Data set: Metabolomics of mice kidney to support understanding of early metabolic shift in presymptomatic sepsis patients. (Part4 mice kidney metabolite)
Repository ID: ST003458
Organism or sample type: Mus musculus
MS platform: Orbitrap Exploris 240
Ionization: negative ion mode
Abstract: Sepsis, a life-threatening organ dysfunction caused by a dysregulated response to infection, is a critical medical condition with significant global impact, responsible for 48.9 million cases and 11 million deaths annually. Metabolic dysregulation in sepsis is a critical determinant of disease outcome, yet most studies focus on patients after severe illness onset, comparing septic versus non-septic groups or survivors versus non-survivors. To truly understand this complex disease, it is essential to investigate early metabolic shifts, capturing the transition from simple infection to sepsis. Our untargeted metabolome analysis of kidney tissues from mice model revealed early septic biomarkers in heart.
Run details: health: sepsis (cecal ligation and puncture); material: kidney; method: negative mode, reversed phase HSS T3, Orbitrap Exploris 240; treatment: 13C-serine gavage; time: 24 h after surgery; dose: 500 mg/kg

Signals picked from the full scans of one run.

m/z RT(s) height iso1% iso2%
336.018 301 8.2e5 - -
286.188 301 6.8e6 13 1
259.130 303 2.0e7 12 1
267.073 303 3.5e7 16 5
325.108 303 5.1e6 12 4
381.066 303 5.0e6 20 7
535.154 303 2.6e6 35 12
303.050 303 1.2e6 13 28
330.069 303 1.2e6 15 7
320.173 303 9.8e5 17 -
270.084 303 8.2e5 31 -
360.071 304 1.2e7 15 4
628.153 304 2.3e6 34 14
202.073 308 4.2e6 8 -
187.109 308 1.0e6 8 -
346.047 308 8.8e5 - -
432.125 308 7.4e5 17 -
201.125 309 7.1e6 10 -
531.279 310 1.0e6 29 -
235.082 311 5.5e7 15 3
471.172 311 1.6e7 30 10
349.075 311 2.9e6 18 5
182.046 311 7.8e5 6 -
485.284 312 9.2e5 24 17
359.947 312 8.4e5 - -
187.109 315 5.5e6 9 -
142.051 315 6.2e6 12 -
144.058 315 3.1e6 5 -
227.997 317 4.3e6 8 4
251.104 318 1.9e6 13 -
462.221 318 1.1e6 19 -
233.097 319 7.6e5 - -
215.140 319 5.8e6 11 -
283.069 321 4.1e6 15 4
209.057 321 2.4e6 14 -
211.064 321 1.1e6 7 -
202.072 321 3.4e6 12 -
204.079 321 1.3e6 5 -
233.013 321 7.8e5 12 -
292.131 322 1.2e6 13 -
